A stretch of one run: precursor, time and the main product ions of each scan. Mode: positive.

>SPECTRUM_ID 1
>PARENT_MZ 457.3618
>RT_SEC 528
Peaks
191.069, 100
192.071, 8
457.363, 95
END

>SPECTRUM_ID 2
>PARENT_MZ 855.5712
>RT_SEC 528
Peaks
265.063, 1
319.193, 1
333.245, 1
347.214, 1
391.208, 1
392.210, 1
457.362, 1
461.264, 1
475.239, 1
485.351, 1
489.287, 1
503.273, 1
517.341, 4
518.344, 2
519.343, 1
531.340, 2
532.343, 1
545.323, 3
546.325, 1
547.344, 1
559.369, 2
560.371, 1
573.357, 1
574.353, 1
785.504, 2
786.499, 1
852.565, 1
853.586, 2
855.571, 100
END

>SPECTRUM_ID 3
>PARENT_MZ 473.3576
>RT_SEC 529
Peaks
175.040, 10
250.218, 3
251.050, 6
307.111, 4
440.346, 3
441.205, 4
441.245, 5
441.331, 100
442.338, 33
443.321, 6
453.351, 4
470.343, 8
471.351, 5
END

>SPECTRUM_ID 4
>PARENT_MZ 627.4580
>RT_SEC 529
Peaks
319.222, 100
320.226, 12
321.235, 3
331.224, 13
333.203, 65
333.236, 44
334.206, 11
334.238, 7
335.217, 24
336.219, 3
337.233, 4
347.219, 4
625.444, 4
627.458, 46
END

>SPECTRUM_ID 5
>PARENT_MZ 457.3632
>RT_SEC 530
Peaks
165.092, 3
191.069, 100
192.072, 15
217.123, 4
457.363, 92
END

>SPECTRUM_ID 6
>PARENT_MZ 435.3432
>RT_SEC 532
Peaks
97.092, 4
97.112, 8
109.067, 7
122.107, 6
137.059, 29
138.061, 5
139.073, 8
151.076, 19
161.098, 16
161.134, 6
162.099, 5
165.094, 14
175.109, 14
175.141, 5
179.141, 7
183.101, 4
189.128, 5
190.128, 5
193.123, 5
207.142, 7
221.143, 5
245.192, 4
277.218, 5
305.238, 5
317.243, 5
333.281, 5
347.300, 11
375.359, 28
376.361, 6
396.346, 5
403.221, 5
403.357, 37
404.365, 12
406.373, 7
433.358, 13
435.342, 100
END

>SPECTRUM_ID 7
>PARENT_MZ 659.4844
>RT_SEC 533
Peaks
209.115, 51
210.119, 5
235.131, 20
263.159, 3
265.141, 9
319.226, 4
331.220, 10
333.237, 11
349.234, 7
351.250, 8
357.239, 4
363.213, 21
364.213, 3
365.228, 100
366.231, 20
367.212, 7
371.257, 4
417.259, 32
418.263, 9
443.275, 8
656.478, 3
657.473, 19
659.484, 89
END

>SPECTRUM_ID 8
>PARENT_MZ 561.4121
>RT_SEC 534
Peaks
133.104, 3
195.100, 4
211.044, 7
211.095, 89
212.092, 5
223.131, 4
225.065, 4
225.109, 74
226.109, 9
237.109, 3
237.152, 3
239.125, 62
240.127, 9
251.128, 4
253.142, 12
265.119, 3
265.176, 11
266.163, 5
267.157, 100
268.162, 12
269.168, 8
293.203, 4
295.212, 4
347.292, 3
359.290, 4
373.296, 4
530.373, 3
558.449, 3
559.384, 11
559.429, 16
561.416, 37
END

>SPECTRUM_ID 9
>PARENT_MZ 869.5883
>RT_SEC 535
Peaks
209.113, 1
265.143, 1
333.200, 1
349.233, 1
433.325, 1
433.367, 1
435.343, 2
457.363, 2
458.363, 1
461.365, 1
489.184, 1
489.259, 3
490.260, 1
503.273, 1
529.312, 1
531.335, 2
532.371, 1
533.335, 1
545.354, 1
559.256, 1
559.336, 5
560.354, 2
560.376, 2
561.331, 1
561.383, 1
573.307, 1
573.350, 1
574.358, 1
575.314, 2
577.335, 2
799.512, 2
865.588, 1
866.591, 2
867.457, 1
867.577, 4
869.590, 100
END

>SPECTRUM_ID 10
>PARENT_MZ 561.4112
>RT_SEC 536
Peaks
137.061, 3
197.083, 8
211.040, 5
211.096, 100
212.096, 10
225.110, 31
226.111, 7
237.154, 4
239.126, 26
240.128, 7
253.140, 13
263.171, 4
265.177, 39
266.150, 5
266.187, 4
267.156, 80
268.157, 18
269.167, 8
272.203, 4
279.156, 4
291.190, 4
292.184, 4
293.204, 10
307.207, 4
319.213, 5
373.311, 5
391.332, 3
531.361, 3
558.431, 5
559.405, 24
559.523, 3
561.416, 41
END

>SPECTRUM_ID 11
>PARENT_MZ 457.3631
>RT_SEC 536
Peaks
191.023, 2
191.069, 61
192.077, 3
400.359, 2
428.345, 2
457.364, 100
END

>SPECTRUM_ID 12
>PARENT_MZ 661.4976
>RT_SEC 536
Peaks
193.121, 3
209.115, 18
221.115, 31
222.122, 4
235.130, 27
236.133, 3
249.146, 4
251.126, 4
263.163, 4
265.140, 50
266.144, 9
293.173, 2
331.225, 3
333.238, 16
334.241, 4
347.216, 3
349.232, 14
350.239, 3
351.248, 4
363.214, 13
364.217, 4
365.228, 58
366.232, 10
367.209, 17
368.208, 4
417.259, 8
658.485, 5
659.485, 78
661.500, 100
END

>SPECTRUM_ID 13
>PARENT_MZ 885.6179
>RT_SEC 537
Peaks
209.118, 1
317.248, 1
333.213, 1
333.240, 1
349.232, 1
449.359, 1
457.368, 1
461.351, 1
489.291, 2
505.293, 1
545.338, 1
546.342, 1
547.357, 1
559.371, 6
560.371, 2
561.342, 1
561.381, 2
571.329, 1
573.310, 1
573.350, 1
574.347, 1
575.282, 1
575.364, 5
576.366, 1
589.328, 1
590.326, 1
591.336, 1
593.329, 1
595.353, 1
815.545, 1
881.586, 5
882.479, 1
882.587, 5
883.379, 1
883.605, 16
885.620, 100
END

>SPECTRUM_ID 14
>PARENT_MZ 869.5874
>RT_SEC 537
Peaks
333.204, 2
347.218, 2
361.245, 1
363.220, 1
403.358, 2
433.363, 1
435.343, 1
457.369, 2
458.374, 1
475.278, 1
489.260, 3
504.285, 1
531.275, 1
531.322, 2
531.396, 2
532.404, 1
533.300, 1
533.346, 2
545.355, 2
546.337, 1
559.332, 6
559.362, 7
560.347, 2
561.348, 2
573.348, 1
575.350, 3
576.319, 1
577.337, 2
579.330, 1
631.467, 1
799.515, 2
800.519, 1
865.564, 2
866.589, 3
867.590, 5
869.589, 100
END

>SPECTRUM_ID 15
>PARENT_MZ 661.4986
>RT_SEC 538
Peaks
209.116, 9
221.115, 14
222.119, 2
225.109, 10
226.113, 2
235.129, 11
236.136, 2
239.127, 3
249.142, 2
251.127, 3
253.139, 4
263.160, 2
265.140, 43
266.144, 5
293.173, 2
333.240, 10
334.241, 2
349.233, 8
350.239, 2
351.249, 3
363.213, 7
364.214, 2
365.229, 32
366.234, 6
367.210, 8
368.204, 2
417.261, 4
431.348, 3
445.369, 2
459.381, 5
503.374, 2
517.384, 3
545.410, 2
658.480, 3
659.486, 49
661.499, 100
END

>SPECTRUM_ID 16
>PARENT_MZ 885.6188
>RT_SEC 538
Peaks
333.241, 1
349.233, 1
489.286, 2
490.290, 1
505.285, 1
545.343, 1
549.315, 1
559.369, 5
560.376, 3
573.360, 1
575.366, 4
576.350, 1
576.379, 1
589.328, 1
591.347, 1
881.597, 2
882.599, 3
883.350, 1
883.464, 2
883.603, 21
885.618, 100
END

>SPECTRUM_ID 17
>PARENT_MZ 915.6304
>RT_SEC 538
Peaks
209.116, 2
226.956, 1
281.138, 3
349.228, 1
379.248, 2
449.207, 1
467.407, 1
469.327, 2
489.296, 1
535.289, 2
536.298, 1
559.370, 7
560.349, 1
560.378, 2
561.353, 1
573.324, 1
575.375, 1
578.387, 1
603.351, 1
605.331, 1
605.377, 3
605.486, 1
606.381, 2
619.353, 1
620.354, 1
621.352, 2
711.530, 1
846.554, 1
911.543, 1
911.604, 1
911.654, 1
912.523, 2
912.595, 3
912.636, 3
913.611, 11
915.631, 100
END

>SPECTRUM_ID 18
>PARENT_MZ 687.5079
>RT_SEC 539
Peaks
184.074, 34
185.079, 3
209.117, 7
221.116, 4
235.127, 5
237.145, 3
251.128, 9
263.161, 3
265.139, 3
309.166, 11
319.226, 4
333.242, 5
335.256, 3
349.230, 15
351.247, 8
363.219, 3
365.229, 4
375.247, 4
377.223, 9
377.258, 5
378.233, 3
378.271, 2
379.242, 5
389.264, 3
391.247, 4
393.234, 10
394.242, 4
395.236, 14
395.272, 9
396.245, 3
485.319, 3
657.481, 3
659.491, 3
684.509, 3
685.498, 71
687.513, 100
END

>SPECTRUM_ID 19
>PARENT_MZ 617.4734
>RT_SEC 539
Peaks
305.204, 3
321.202, 12
322.205, 3
323.217, 31
324.217, 4
333.245, 2
347.216, 2
349.234, 16
350.203, 1
350.241, 3
351.248, 41
352.253, 10
540.006, 2
614.512, 3
615.460, 14
617.473, 100
END

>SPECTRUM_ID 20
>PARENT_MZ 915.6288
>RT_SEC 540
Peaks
165.088, 3
225.118, 1
235.124, 2
241.139, 1
281.131, 5
282.136, 2
307.213, 1
333.235, 3
379.244, 3
447.224, 1
449.249, 1
469.332, 2
489.286, 2
535.291, 3
559.370, 7
560.374, 3
575.294, 1
575.387, 2
603.339, 2
604.358, 3
605.372, 5
606.380, 2
607.330, 1
617.367, 1
619.308, 1
622.400, 1
911.546, 1
911.617, 3
912.532, 1
912.603, 2
912.657, 3
913.431, 1
913.500, 3
913.611, 14
913.757, 2
915.629, 100
END

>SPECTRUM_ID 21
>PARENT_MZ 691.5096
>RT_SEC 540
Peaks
125.006, 4
184.074, 80
207.096, 5
209.113, 6
210.120, 4
221.117, 15
223.128, 8
235.130, 8
251.125, 11
265.141, 5
309.114, 5
309.165, 42
310.166, 5
335.252, 8
349.231, 15
350.236, 8
351.251, 16
352.249, 7
363.210, 4
365.227, 6
377.194, 4
377.231, 18
378.222, 5
379.247, 17
379.281, 11
393.223, 5
393.257, 7
394.258, 4
395.241, 23
396.240, 7
397.216, 5
397.259, 5
659.475, 6
687.516, 8
688.518, 46
689.524, 100
END

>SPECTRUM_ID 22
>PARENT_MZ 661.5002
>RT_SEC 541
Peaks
141.130, 1
195.101, 1
209.114, 2
211.094, 22
212.098, 2
221.116, 2
225.111, 10
235.130, 2
239.124, 1
251.125, 1
253.141, 1
265.140, 9
266.145, 1
319.225, 1
333.238, 2
349.234, 2
363.214, 2
365.228, 6
366.231, 1
367.205, 2
459.380, 6
460.383, 2
473.395, 13
474.398, 6
475.408, 1
503.369, 25
504.372, 8
505.373, 1
517.385, 21
518.388, 7
519.389, 2
531.404, 2
545.405, 1
658.488, 1
659.486, 16
661.499, 100
END

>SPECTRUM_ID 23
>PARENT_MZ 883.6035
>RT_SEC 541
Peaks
333.239, 1
347.213, 1
489.296, 1
503.272, 1
504.279, 1
559.370, 3
560.369, 1
573.351, 3
574.356, 1
813.528, 1
814.528, 1
881.585, 1
883.603, 100
END

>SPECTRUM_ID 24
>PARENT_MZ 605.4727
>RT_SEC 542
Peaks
193.122, 2
209.116, 10
223.092, 4
235.126, 2
249.147, 8
250.152, 2
265.140, 2
307.187, 2
308.177, 2
309.200, 5
323.216, 2
331.226, 5
333.222, 2
335.219, 2
335.260, 2
347.216, 40
348.223, 12
349.149, 2
349.233, 54
350.231, 12
351.246, 10
352.244, 2
385.343, 3
603.338, 2
603.462, 26
605.474, 100
END

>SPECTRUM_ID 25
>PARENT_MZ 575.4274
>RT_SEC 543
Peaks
211.095, 8
225.110, 100
226.111, 16
253.138, 19
254.138, 3
279.153, 3
279.193, 10
281.174, 46
282.171, 9
319.218, 4
531.370, 4
573.450, 18
575.432, 19
END

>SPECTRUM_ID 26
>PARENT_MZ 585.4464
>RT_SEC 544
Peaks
291.191, 100
292.197, 19
293.201, 5
319.222, 71
320.225, 15
321.230, 3
585.445, 11
END

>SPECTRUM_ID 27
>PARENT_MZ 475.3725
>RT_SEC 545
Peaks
95.077, 7
109.106, 19
111.118, 7
133.105, 7
137.056, 6
151.152, 6
161.122, 7
181.111, 8
193.021, 7
206.084, 6
231.145, 6
263.232, 14
283.090, 5
317.244, 100
318.237, 14
318.254, 19
403.360, 6
427.377, 9
432.370, 7
473.349, 8
END

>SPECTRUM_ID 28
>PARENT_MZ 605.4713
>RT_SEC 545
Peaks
95.085, 3
125.105, 3
158.970, 2
193.125, 3
209.115, 18
210.118, 8
225.113, 5
235.117, 3
235.135, 5
241.066, 10
249.101, 3
249.152, 13
291.178, 3
293.172, 3
293.209, 2
305.205, 3
307.180, 3
309.162, 3
309.199, 3
321.219, 3
323.216, 6
331.220, 5
333.200, 3
333.233, 3
335.255, 4
347.220, 31
348.220, 12
349.133, 3
349.232, 69
350.236, 20
351.245, 17
352.246, 4
602.449, 11
603.240, 3
603.458, 37
605.472, 100
END

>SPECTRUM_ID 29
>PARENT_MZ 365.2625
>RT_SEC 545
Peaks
109.061, 6
131.093, 7
145.099, 11
159.106, 6
179.145, 11
180.155, 5
184.892, 9
210.109, 7
222.211, 7
365.259, 100
END

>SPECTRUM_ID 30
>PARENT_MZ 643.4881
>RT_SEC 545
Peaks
107.088, 2
209.119, 3
221.113, 2
235.093, 14
235.130, 2
236.102, 2
249.108, 2
249.153, 2
265.106, 2
291.189, 2
307.222, 3
317.242, 2
319.220, 3
331.223, 6
332.225, 2
333.238, 11
335.220, 3
337.239, 3
345.206, 3
347.225, 14
348.217, 4
349.206, 9
349.232, 13
350.237, 8
351.222, 8
351.247, 10
352.201, 2
352.249, 2
361.231, 2
363.211, 3
363.251, 3
379.212, 2
501.346, 2
641.392, 3
641.472, 29
643.489, 100
END

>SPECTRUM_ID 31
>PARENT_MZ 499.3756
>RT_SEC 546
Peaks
233.077, 73
234.084, 8
235.094, 100
236.099, 9
499.372, 12
END

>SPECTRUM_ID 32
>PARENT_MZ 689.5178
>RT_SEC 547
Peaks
184.073, 44
209.116, 31
221.117, 10
223.093, 12
223.133, 13
225.107, 8
235.131, 24
237.117, 6
237.148, 18
251.125, 44
261.142, 25
263.156, 7
265.143, 9
281.136, 16
295.154, 46
307.151, 9
309.167, 13
333.240, 11
349.197, 6
349.233, 13
351.250, 11
359.257, 6
365.226, 9
379.243, 26
381.258, 7
393.226, 10
393.259, 14
394.256, 7
395.272, 59
396.279, 23
445.289, 19
659.487, 11
686.502, 13
687.430, 16
687.515, 100
689.522, 97
END

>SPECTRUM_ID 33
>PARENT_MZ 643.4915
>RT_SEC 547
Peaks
209.110, 3
221.111, 3
233.113, 2
235.093, 4
235.128, 3
249.151, 1
251.128, 3
273.183, 2
293.237, 2
307.219, 2
318.203, 2
319.218, 5
331.222, 3
332.227, 2
333.237, 9
334.208, 2
334.230, 2
335.257, 2
337.230, 2
346.212, 2
347.221, 7
348.216, 2
349.237, 12
350.233, 9
351.241, 10
352.235, 2
352.256, 3
361.195, 1
362.250, 2
363.247, 3
575.437, 2
627.477, 2
640.423, 2
641.364, 3
641.470, 24
643.490, 100
END

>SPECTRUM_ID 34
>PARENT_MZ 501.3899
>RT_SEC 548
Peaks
235.094, 100
236.098, 12
501.390, 38
END

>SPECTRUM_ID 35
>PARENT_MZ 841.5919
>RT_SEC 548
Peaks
235.096, 1
305.207, 1
309.247, 1
319.208, 1
333.238, 1
365.267, 2
461.262, 1
462.261, 1
489.292, 1
490.300, 1
501.333, 1
501.387, 2
502.391, 1
531.340, 5
532.347, 2
533.337, 1
547.284, 1
547.328, 1
549.307, 1
551.336, 1
559.375, 6
560.379, 2
771.522, 2
772.517, 1
837.550, 1
838.587, 1
839.590, 1
839.662, 1
841.593, 100
END

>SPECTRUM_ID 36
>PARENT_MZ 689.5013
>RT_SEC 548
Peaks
184.073, 44
209.115, 33
221.115, 17
223.095, 9
223.129, 13
225.108, 7
235.132, 37
237.146, 40
251.124, 75
252.130, 10
261.145, 33
262.148, 7
265.141, 15
281.137, 30
293.168, 8
295.150, 53
307.157, 7
309.160, 15
331.219, 12
333.241, 13
349.230, 20
351.251, 8
359.249, 9
363.221, 8
379.239, 21
391.251, 7
392.249, 8
393.263, 42
394.263, 8
395.244, 40
396.244, 10
407.280, 12
445.289, 28
487.373, 8
686.488, 13
687.515, 100
END

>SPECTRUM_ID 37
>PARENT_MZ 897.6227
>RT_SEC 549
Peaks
226.952, 2
235.135, 1
347.213, 1
421.246, 1
433.201, 2
489.251, 2
489.301, 2
490.297, 1
501.391, 1
502.366, 1
503.275, 3
517.285, 1
519.275, 3
557.340, 2
559.303, 3
559.360, 4
560.359, 2
561.354, 1
573.393, 4
574.381, 2
585.328, 2
587.327, 2
587.375, 4
588.378, 2
589.365, 1
602.370, 1
603.338, 2
604.359, 1
605.336, 6
606.342, 1
633.513, 1
827.552, 1
893.547, 1
894.638, 3
895.586, 5
897.617, 100
END

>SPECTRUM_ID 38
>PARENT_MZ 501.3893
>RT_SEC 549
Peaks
235.094, 100
236.098, 11
501.389, 25
END

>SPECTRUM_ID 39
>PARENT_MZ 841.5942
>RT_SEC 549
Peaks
235.095, 1
305.203, 1
333.236, 1
365.264, 2
461.259, 2
489.298, 1
501.392, 2
531.342, 6
532.344, 2
533.335, 1
547.329, 1
549.342, 1
551.336, 1
559.370, 5
560.376, 2
771.512, 1
772.520, 1
838.535, 1
839.583, 2
839.685, 1
841.593, 100
END

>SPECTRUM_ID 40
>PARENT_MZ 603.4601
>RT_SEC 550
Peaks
109.107, 1
151.120, 2
177.015, 2
209.118, 11
210.119, 2
249.139, 2
263.157, 2
281.150, 1
289.213, 3
291.197, 3
303.232, 2
305.211, 1
306.210, 1
307.222, 9
308.227, 2
309.207, 8
318.235, 2
319.228, 5
320.234, 3
321.190, 2
321.242, 6
322.242, 4
331.226, 2
333.237, 2
347.219, 20
348.223, 6
349.168, 2
349.236, 15
350.242, 3
363.246, 8
364.243, 2
600.431, 2
601.353, 2
601.400, 4
601.477, 11
603.459, 100
END

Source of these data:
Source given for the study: animalia
Mass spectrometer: maXis
Preparation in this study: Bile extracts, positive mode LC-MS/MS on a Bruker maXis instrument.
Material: bile
Method: positive mode LC-MS/MS, maXis
Dataset: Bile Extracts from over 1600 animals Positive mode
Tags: Bile Acids, Animals, Bile Salts
